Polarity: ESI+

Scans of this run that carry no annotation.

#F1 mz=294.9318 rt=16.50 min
Intense [above 40% of base peak]: [203.069, 225.055, 226.942, 226.957]
Moderate [10-40%]: [204.069, 221.083, 225.039, 226.055, 226.091, 230.939, 250.159, 253.009, 263.158, 267.119, 277.212, 279.283, 293.197, 293.255]

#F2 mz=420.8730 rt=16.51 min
Intense [above 40% of base peak]: [216.923, 226.952]
Moderate [10-40%]: [198.958, 201.035, 211.195, 214.987, 217.005, 218.922, 225.053, 226.969, 227.054, 227.125, 262.964, 293.197, 303.301, 305.119, 362.913, 404.112]

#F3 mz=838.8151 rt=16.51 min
Intense [above 40% of base peak]: [226.953]
Moderate [10-40%]: [362.923, 430.905, 430.915, 702.867]
Faint [below 10%]: [216.922, 225.058, 228.956, 242.926, 243.939, 293.037, 294.938, 336.927, 361.031, 378.909, 430.947, 430.953, 566.892]

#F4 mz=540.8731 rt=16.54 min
Intense [above 40% of base peak]: [200.952, 327.198, 336.924]
Moderate [10-40%]: [200.970, 216.921, 225.052, 226.949, 265.045, 268.944, 330.842, 361.029, 485.811, 485.823]
Faint [below 10%]: [243.920, 247.041, 248.035, 267.104, 294.940]

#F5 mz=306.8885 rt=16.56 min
Intense [above 40% of base peak]: [245.113, 290.158]
Moderate [10-40%]: [197.900, 203.076, 211.121, 225.029, 234.188, 238.902, 245.148, 247.103, 247.115, 249.119, 257.192, 261.123, 273.119, 273.185, 305.079, 305.138]

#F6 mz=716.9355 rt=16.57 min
Intense [above 40% of base peak]: [226.952]
Moderate [10-40%]: [361.031, 361.038, 362.925, 430.916]
Faint [below 10%]: [225.050, 226.983, 232.911, 233.178, 242.927, 362.019, 378.903, 412.967, 420.887, 472.908, 490.855, 525.948, 649.977]

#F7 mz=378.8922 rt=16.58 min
Intense [above 40% of base peak]: [218.899, 236.877, 254.887, 295.932, 296.935, 337.980]
Moderate [10-40%]: [195.124, 208.885, 225.056, 234.943, 245.113, 280.925, 312.894, 322.955, 333.053, 335.978, 337.965, 361.302]

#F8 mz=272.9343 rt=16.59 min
Intense [above 40% of base peak]: [225.051, 225.072]
Moderate [10-40%]: [197.079, 197.135, 201.166, 207.070, 209.188, 211.134, 220.219, 221.119, 226.050, 227.075, 237.187, 239.096, 254.157, 254.206, 256.270, 256.282]

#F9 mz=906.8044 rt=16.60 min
Intense [above 40% of base peak]: [226.951]
Moderate [10-40%]: [362.925, 430.918, 904.837]
Faint [below 10%]: [225.053, 227.958, 242.927, 361.022, 371.890, 378.894, 572.858, 575.502, 603.537, 604.528, 608.558, 634.868, 770.838, 785.957]

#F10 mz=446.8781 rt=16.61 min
Intense [above 40% of base peak]: [200.953, 226.949, 226.967, 242.926]
Moderate [10-40%]: [194.933, 198.974, 241.107, 243.943, 264.926, 287.859, 298.881, 301.284, 309.970, 320.921, 325.004, 331.928, 353.037, 376.879]

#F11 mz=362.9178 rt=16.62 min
Intense [above 40% of base peak]: [226.950]
Moderate [10-40%]: [225.057, 225.885, 227.047]
Faint [below 10%]: [195.126, 196.136, 197.922, 225.905, 225.937, 226.890, 289.170, 295.960, 302.047, 336.925, 344.265, 346.176, 348.210, 353.745]

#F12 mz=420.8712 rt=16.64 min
Intense [above 40% of base peak]: [216.921, 226.952]
Moderate [10-40%]: [209.119, 216.960, 218.916, 218.920, 225.052, 226.936, 239.164]
Faint [below 10%]: [195.137, 208.078, 259.180, 282.987, 288.925, 327.010, 363.234, 368.983, 387.979]

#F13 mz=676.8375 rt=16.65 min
Intense [above 40% of base peak]: [200.951, 226.950, 404.923]
Moderate [10-40%]: [200.963, 216.919, 225.053, 225.070, 242.921, 336.927, 361.022, 379.030, 379.336, 380.039, 381.347, 430.915, 472.897, 564.981, 663.460]

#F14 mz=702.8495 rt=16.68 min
Intense [above 40% of base peak]: [226.951, 430.918]
Moderate [10-40%]: [225.053, 226.969, 362.923, 498.899]
Faint [below 10%]: [200.950, 226.055, 242.926, 288.923, 361.029, 363.012, 430.946, 457.889, 498.920, 566.868, 566.897, 634.887]

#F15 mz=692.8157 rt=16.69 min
Intense [above 40% of base peak]: [226.950]
Moderate [10-40%]: [198.954, 200.952, 216.920, 218.915, 225.051, 307.264, 362.919, 367.032, 380.085, 420.883, 430.916, 469.329, 488.871, 558.848]
Faint [below 10%]: [227.956, 294.948, 486.895]

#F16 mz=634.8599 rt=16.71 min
Intense [above 40% of base peak]: [225.054, 226.952, 362.925]
Moderate [10-40%]: [361.025, 430.912, 498.906]
Faint [below 10%]: [200.956, 227.953, 265.043, 288.920, 294.938, 361.040, 430.845, 430.944, 431.924, 471.874, 498.931, 564.991]

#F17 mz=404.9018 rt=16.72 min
Intense [above 40% of base peak]: [200.946, 225.053, 377.957]
Moderate [10-40%]: [195.120, 220.937, 226.952, 242.926, 270.983, 282.050, 299.069, 311.049, 312.044, 328.124, 339.166, 345.180, 346.005, 348.184, 379.025]

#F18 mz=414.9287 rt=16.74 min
Intense [above 40% of base peak]: [226.953, 387.984]
Moderate [10-40%]: [198.956, 210.975, 225.053, 262.934, 277.061, 278.879, 278.928, 280.907, 282.909, 285.147, 294.906, 316.886, 397.269, 413.259, 413.276, 413.282]

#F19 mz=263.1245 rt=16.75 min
Intense [above 40% of base peak]: [203.071]
Moderate [10-40%]: [201.023, 203.087, 204.067, 204.079, 215.056, 216.041, 217.038, 217.065]
Faint [below 10%]: [196.008, 205.060, 205.084, 205.095, 213.067, 215.971, 220.069, 222.103, 232.031]

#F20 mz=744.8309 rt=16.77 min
Intense [above 40% of base peak]: [226.952]
Moderate [10-40%]: [200.955, 227.956, 362.926, 430.918]
Faint [below 10%]: [216.924, 225.052, 246.937, 253.934, 254.940, 336.927, 437.181, 472.896, 499.901, 501.563, 540.897, 685.457, 702.831]

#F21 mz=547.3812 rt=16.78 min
Intense [above 40% of base peak]: [226.952, 305.138, 323.149]
Moderate [10-40%]: [225.051, 225.881, 305.161, 306.141, 307.001, 336.797, 361.023, 365.143, 410.854, 419.345, 522.062]
Faint [below 10%]: [216.926, 318.792, 346.876, 489.799]

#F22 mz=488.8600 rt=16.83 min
Intense [above 40% of base peak]: [216.923, 225.054, 226.952]
Moderate [10-40%]: [200.952, 218.918, 238.928, 284.956, 294.933, 322.961, 457.068]
Faint [below 10%]: [255.966, 268.900, 268.968, 305.141, 335.065, 375.148, 405.772, 433.155]

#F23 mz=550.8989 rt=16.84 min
Intense [above 40% of base peak]: [226.952]
Moderate [10-40%]: [200.953, 218.916, 242.928, 247.034, 267.103, 267.923, 288.919, 288.927, 290.861, 294.937, 305.141, 311.040, 325.015, 362.930, 362.949, 457.896, 523.062]

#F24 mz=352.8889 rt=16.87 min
Intense [above 40% of base peak]: [203.072, 208.885, 225.056, 309.939]
Moderate [10-40%]: [207.877, 214.895, 214.987, 215.899, 216.912, 216.924, 223.891, 226.053, 238.913, 245.119, 309.103, 322.967, 336.175, 338.363]

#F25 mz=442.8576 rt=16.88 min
Intense [above 40% of base peak]: [208.956, 226.951, 238.910, 306.895, 308.886]
Moderate [10-40%]: [232.880, 239.041, 253.816, 261.029, 262.922, 294.972, 309.997, 315.166, 336.925, 337.966, 354.177, 357.144, 414.969]

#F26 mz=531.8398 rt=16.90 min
Intense [above 40% of base peak]: [216.923, 225.056, 226.940, 226.954, 336.927, 361.028, 361.035, 489.808]
Moderate [10-40%]: [200.952, 210.975, 290.805, 312.803, 326.900, 336.804, 429.097, 465.222, 471.824, 485.843]

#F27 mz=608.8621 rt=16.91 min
Intense [above 40% of base peak]: [200.952, 225.050, 226.950, 336.926, 404.913]
Moderate [10-40%]: [222.914, 226.974, 226.999, 242.927, 327.014, 336.963, 339.019, 361.030, 362.921, 430.914, 472.893, 474.993]
Faint [below 10%]: [361.972]

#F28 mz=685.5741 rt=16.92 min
Intense [above 40% of base peak]: [226.951]
Moderate [10-40%]: [200.951, 225.052, 242.929, 265.041, 288.920, 306.899, 335.031, 362.915, 362.924, 414.935, 430.915, 498.903]
Faint [below 10%]: [225.066, 277.067, 410.876, 414.950, 430.895]

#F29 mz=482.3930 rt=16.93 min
Intense [above 40% of base peak]: [225.050, 226.951, 283.172]
Moderate [10-40%]: [195.123, 200.952, 226.977, 236.876, 284.167, 284.180, 285.018, 347.082, 366.957, 387.983, 388.963, 413.272, 413.276, 413.282, 467.405]

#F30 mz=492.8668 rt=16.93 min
Intense [above 40% of base peak]: [225.052, 226.952, 288.923]
Moderate [10-40%]: [200.954, 209.984, 216.920, 218.921, 263.893, 289.924, 298.897, 310.914, 327.012, 356.909, 357.152, 362.921, 395.003, 399.922, 465.785]

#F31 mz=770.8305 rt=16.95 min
Intense [above 40% of base peak]: [226.952]
Moderate [10-40%]: [225.052, 362.917, 362.923, 362.930, 430.911, 498.904, 566.893]
Faint [below 10%]: [226.986, 227.956, 242.933, 288.922, 294.940, 361.025, 378.919, 421.019, 497.012, 634.899]

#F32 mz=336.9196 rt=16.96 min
Intense [above 40% of base peak]: [225.048, 225.059, 245.114, 268.961]
Moderate [10-40%]: [195.926, 200.957, 204.880, 219.030, 225.088, 226.895, 235.950, 248.020, 252.951, 254.886, 279.902, 295.922, 303.308, 312.035]

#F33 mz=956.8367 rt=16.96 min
Intense [above 40% of base peak]: [226.952, 599.502, 659.597]
Moderate [10-40%]: [263.237, 430.911, 600.508, 659.642, 660.599]
Faint [below 10%]: [242.927, 242.939, 264.236, 294.972, 319.259, 337.271, 362.934, 601.516, 661.605, 661.630]

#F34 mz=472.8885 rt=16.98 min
Intense [above 40% of base peak]: [200.954, 226.950]
Moderate [10-40%]: [200.967, 208.888, 225.053, 330.809, 336.927, 363.972, 384.970, 413.267, 453.843, 459.284, 471.337]
Faint [below 10%]: [225.068, 293.035, 318.988, 324.088, 344.998]

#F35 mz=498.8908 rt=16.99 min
Intense [above 40% of base peak]: [226.952]
Moderate [10-40%]: [225.053, 362.926]
Faint [below 10%]: [226.055, 275.890, 283.174, 293.040, 294.939, 361.029, 361.059, 402.933]

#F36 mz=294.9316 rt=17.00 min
Intense [above 40% of base peak]: [225.054, 226.952]
Moderate [10-40%]: [203.069, 203.107, 283.097]
Faint [below 10%]: [201.122, 205.066, 205.240, 219.173, 223.170, 225.100, 233.159, 241.164, 241.963, 257.006, 259.207, 277.184, 286.197]

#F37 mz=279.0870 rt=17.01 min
Intense [above 40% of base peak]: [201.047, 219.059]
Moderate [10-40%]: [202.053, 203.069, 219.075]
Faint [below 10%]: [199.999, 215.130, 219.118, 219.177, 220.062, 221.019, 223.939, 235.206, 240.039, 245.774, 250.045, 250.182, 277.255]

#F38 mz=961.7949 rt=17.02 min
Intense [above 40% of base peak]: [226.952]
Moderate [10-40%]: [959.869]
Faint [below 10%]: [198.962, 225.052, 228.957, 242.927, 336.924, 362.929, 387.989, 420.886, 458.883, 498.908, 599.494, 659.578, 659.605, 681.557, 681.593, 957.875]

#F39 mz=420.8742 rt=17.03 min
Intense [above 40% of base peak]: [216.924, 226.950]
Moderate [10-40%]: [200.955, 201.113, 217.000, 225.053, 225.065, 226.971, 239.154, 253.031, 255.051, 284.998, 319.998, 322.951, 343.076, 344.982, 418.282, 419.250]

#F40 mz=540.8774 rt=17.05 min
Intense [above 40% of base peak]: [200.951, 336.927]
Moderate [10-40%]: [198.961, 216.922, 225.054, 226.945, 226.972, 247.035, 270.980, 311.038, 327.202, 335.026, 336.974, 404.917]
Faint [below 10%]: [241.032, 293.040, 336.970, 407.024]

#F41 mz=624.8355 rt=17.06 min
Intense [above 40% of base peak]: [226.951]
Moderate [10-40%]: [216.924, 225.052, 265.046, 283.259, 334.928, 352.892, 361.029, 362.926, 420.882, 444.980, 569.372]
Faint [below 10%]: [200.955, 294.939, 422.885, 430.914, 445.113, 486.963]

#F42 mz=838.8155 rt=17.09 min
Intense [above 40% of base peak]: [226.952]
Moderate [10-40%]: [362.930, 430.917, 566.879]
Faint [below 10%]: [225.060, 226.984, 227.954, 242.926, 294.949, 361.000, 361.020, 371.165, 420.885, 498.906, 564.985, 566.893, 634.877, 702.874]

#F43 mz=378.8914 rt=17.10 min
Intense [above 40% of base peak]: [236.879, 278.929, 337.975]
Moderate [10-40%]: [195.119, 198.890, 206.885, 208.878, 225.887, 226.888, 226.949, 232.861, 242.923, 242.948, 254.885, 267.098, 283.056, 296.935, 322.943]

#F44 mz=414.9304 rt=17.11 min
Intense [above 40% of base peak]: [226.952, 387.979, 413.270]
Moderate [10-40%]: [214.072, 220.898, 225.055, 253.087, 274.887, 277.907, 278.963, 280.956, 342.200, 345.046, 345.149, 346.074, 346.900, 387.961, 413.340]

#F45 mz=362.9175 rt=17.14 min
Intense [above 40% of base peak]: [225.051, 226.953]
Moderate [10-40%]: [225.068, 226.060, 226.889, 305.244, 307.272]
Faint [below 10%]: [202.871, 213.902, 216.869, 226.989, 227.049, 227.959, 233.147, 279.877, 303.282, 336.908, 336.936]

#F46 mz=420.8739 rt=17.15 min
Intense [above 40% of base peak]: [216.921, 226.954]
Moderate [10-40%]: [198.954, 216.944, 218.928, 225.051, 225.056]
Faint [below 10%]: [198.150, 226.895, 237.076, 241.114, 243.005, 245.118, 274.170, 309.116, 335.129, 341.261, 419.256]

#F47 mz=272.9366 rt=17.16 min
Intense [above 40% of base peak]: [225.052]
Moderate [10-40%]: [198.006, 198.140, 201.044, 209.190, 209.217, 213.143, 226.053, 226.067, 253.204, 255.174, 256.276, 257.264]
Faint [below 10%]: [199.141, 205.068, 225.081]

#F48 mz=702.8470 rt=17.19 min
Intense [above 40% of base peak]: [226.951, 430.917]
Moderate [10-40%]: [225.053, 362.929, 498.898, 566.886]
Faint [below 10%]: [226.986, 227.953, 242.919, 272.941, 335.029, 366.982, 414.948, 430.950, 431.919, 481.958, 499.902, 685.031]

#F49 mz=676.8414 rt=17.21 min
Intense [above 40% of base peak]: [200.951, 226.951, 404.915]
Moderate [10-40%]: [225.052, 225.063, 361.029, 362.927, 430.911, 430.923, 472.899, 540.889]
Faint [below 10%]: [198.961, 253.944, 262.919, 265.040, 288.926, 336.921, 495.276]

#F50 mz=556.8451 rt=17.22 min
Intense [above 40% of base peak]: [225.052, 226.952]
Moderate [10-40%]: [216.921, 288.921, 324.821, 352.887, 352.900, 361.028, 362.929, 371.230]
Faint [below 10%]: [226.052, 354.889, 363.015, 394.995, 430.909, 434.739, 487.900, 539.426]

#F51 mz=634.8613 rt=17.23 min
Intense [above 40% of base peak]: [226.951, 362.928, 430.913]
Moderate [10-40%]: [225.053, 361.027]
Faint [below 10%]: [216.917, 281.905, 288.922, 292.939, 294.936, 362.028, 362.968, 431.924, 457.893, 498.884, 498.891, 498.901, 566.886]

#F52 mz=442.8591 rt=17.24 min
Intense [above 40% of base peak]: [225.051, 226.951, 236.975]
Moderate [10-40%]: [196.982, 209.095, 210.970, 218.950, 220.937, 248.879, 260.889, 261.039, 306.899, 308.942, 333.003, 344.991, 372.181, 394.911, 414.966]

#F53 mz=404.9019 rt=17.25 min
Intense [above 40% of base peak]: [200.955]
Moderate [10-40%]: [195.121, 200.110, 202.941, 202.991, 211.065, 216.919, 225.048, 242.090, 250.180, 285.120, 301.143, 318.160, 326.905, 339.022, 340.032, 373.375, 385.063]

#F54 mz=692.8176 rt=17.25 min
Intense [above 40% of base peak]: [226.952]
Moderate [10-40%]: [200.951, 216.922, 225.054, 247.033, 352.900, 361.022, 361.033, 362.927, 420.880, 458.983, 488.877]
Faint [below 10%]: [288.919, 336.807, 353.043, 430.916, 488.943, 489.920]

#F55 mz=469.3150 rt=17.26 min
Intense [above 40% of base peak]: [245.116, 283.179]
Moderate [10-40%]: [195.126, 200.955, 206.888, 225.058, 226.952, 246.126, 251.859, 262.925, 272.945, 308.928, 381.798, 413.276, 415.875]
Faint [below 10%]: [203.085, 412.880, 451.349]

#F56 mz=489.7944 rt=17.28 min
Intense [above 40% of base peak]: [226.951]
Moderate [10-40%]: [200.952, 216.924, 216.944, 218.925, 225.051, 226.051, 227.953, 288.924, 327.014, 352.894, 355.009, 361.076, 423.001, 430.916]
Faint [below 10%]: [265.171, 284.170, 309.248]

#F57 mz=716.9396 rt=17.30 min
Intense [above 40% of base peak]: [226.951]
Moderate [10-40%]: [225.051, 227.955, 430.915, 446.874]
Faint [below 10%]: [216.927, 256.964, 267.097, 284.992, 294.937, 330.850, 331.924, 342.997, 362.961, 442.876, 447.908, 472.903, 498.907]

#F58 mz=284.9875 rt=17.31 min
Intense [above 40% of base peak]: [198.972, 205.154, 207.176, 213.099, 213.163, 215.180, 216.926, 223.912, 225.053, 227.139, 229.028, 240.027, 241.078, 251.179, 265.248]
Moderate [10-40%]: [225.137, 236.101, 257.878]

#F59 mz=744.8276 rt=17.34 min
Intense [above 40% of base peak]: [226.952]
Moderate [10-40%]: [198.954, 200.954, 216.928, 218.923, 225.051, 336.931, 361.033, 362.930, 472.891, 488.973, 608.877]
Faint [below 10%]: [242.926, 429.014, 430.920, 452.836, 498.907, 566.884]

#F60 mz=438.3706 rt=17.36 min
Intense [above 40% of base peak]: [239.151]
Moderate [10-40%]: [325.005]
Faint [below 10%]: [195.019, 195.126, 199.149, 216.919, 226.943, 232.906, 236.972, 240.158, 283.170, 300.898, 301.211, 304.960, 310.916, 326.017, 380.018, 419.682]

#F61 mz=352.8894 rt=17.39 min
Intense [above 40% of base peak]: [226.893, 245.116, 317.205]
Moderate [10-40%]: [198.955, 200.953, 203.073, 204.990, 207.875, 208.881, 216.923, 216.984, 217.011, 226.950, 262.919, 268.895, 294.919, 303.301, 310.054]

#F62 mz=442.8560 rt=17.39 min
Intense [above 40% of base peak]: [225.059, 226.954, 306.894]
Moderate [10-40%]: [201.092, 226.972, 229.005, 233.982, 261.937, 262.908, 267.176, 326.847, 332.869, 344.988, 345.994, 361.218, 363.053, 385.267, 393.010]

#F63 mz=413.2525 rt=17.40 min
Intense [above 40% of base peak]: [203.072, 225.054, 226.949, 345.077]
Moderate [10-40%]: [200.951, 225.038, 271.152, 278.894, 293.022, 327.066, 327.938, 336.911, 345.050, 346.059, 381.179, 384.936, 387.982, 396.301]

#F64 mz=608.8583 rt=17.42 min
Intense [above 40% of base peak]: [225.053, 226.952, 336.930]
Moderate [10-40%]: [200.951, 336.969, 361.020, 362.929, 404.914, 472.903]
Faint [below 10%]: [256.968, 267.088, 306.888, 306.900, 403.071, 406.909, 430.913, 540.902, 582.927]

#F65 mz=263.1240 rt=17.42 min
Intense [above 40% of base peak]: [203.069]
Moderate [10-40%]: [201.027, 204.074, 205.071, 221.104, 227.132]
Faint [below 10%]: [195.864, 203.034, 203.998, 204.101, 205.051, 206.186, 209.230, 215.040, 218.000, 227.109, 232.829, 234.106]

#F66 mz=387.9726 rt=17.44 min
Intense [above 40% of base peak]: [203.064, 205.085, 327.069, 345.077, 359.991]
Moderate [10-40%]: [200.944, 209.157, 244.159, 250.990, 251.155, 251.215, 290.893, 317.906, 321.009, 324.855, 358.120, 369.201, 386.358]

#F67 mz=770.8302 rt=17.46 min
Intense [above 40% of base peak]: [226.951]
Moderate [10-40%]: [225.054, 227.951, 430.912, 498.895]
Faint [below 10%]: [216.918, 256.959, 288.928, 302.905, 333.033, 361.025, 362.922, 362.938, 383.016, 496.989, 564.988, 566.891, 634.849]

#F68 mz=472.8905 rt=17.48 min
Intense [above 40% of base peak]: [200.955, 226.955]
Moderate [10-40%]: [200.976, 225.050, 267.920, 294.916, 294.936]
Faint [below 10%]: [207.002, 218.860, 218.912, 255.000, 258.961, 272.954, 336.941, 343.827, 379.024, 447.807, 470.327]

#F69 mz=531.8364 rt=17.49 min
Intense [above 40% of base peak]: [225.058, 226.951]
Moderate [10-40%]: [200.951, 314.812, 330.219, 336.803, 354.812, 361.042, 362.928, 381.808, 418.986, 471.792, 489.804]
Faint [below 10%]: [216.920, 226.055, 226.990, 300.933, 361.066]

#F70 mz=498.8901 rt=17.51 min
Intense [above 40% of base peak]: [226.951]
Moderate [10-40%]: [225.053, 294.935]
Faint [below 10%]: [226.051, 226.981, 227.953, 227.965, 228.958, 283.174, 283.197, 293.042, 361.025, 362.926]

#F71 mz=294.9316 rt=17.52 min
Intense [above 40% of base peak]: [225.051, 226.952]
Moderate [10-40%]: [203.074, 203.100, 219.152, 221.039, 221.124, 222.119, 225.082, 227.960, 228.063, 251.021, 279.229, 293.113]
Faint [below 10%]: [195.068, 223.083, 226.054, 277.184]

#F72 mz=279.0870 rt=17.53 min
Intense [above 40% of base peak]: [201.048, 219.056]
Moderate [10-40%]: [202.049, 219.099, 222.078]
Faint [below 10%]: [201.074, 205.007, 205.022, 206.069, 209.084, 210.081, 217.871, 226.906, 236.049, 238.055, 238.880, 247.221, 249.982]

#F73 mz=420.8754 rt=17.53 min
Intense [above 40% of base peak]: [216.922, 226.952]
Moderate [10-40%]: [218.924, 225.055, 228.891, 241.157, 244.906, 288.921, 355.016]
Faint [below 10%]: [209.115, 269.996, 276.873, 290.989, 309.897, 311.846, 352.014, 355.821, 409.057]

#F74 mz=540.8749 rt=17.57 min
Intense [above 40% of base peak]: [200.953, 226.949, 336.930]
Moderate [10-40%]: [225.056, 226.052, 268.941, 288.927, 294.919, 327.203, 330.848, 335.037, 336.908, 361.026, 404.917, 472.896]
Faint [below 10%]: [268.923, 337.018, 466.884]
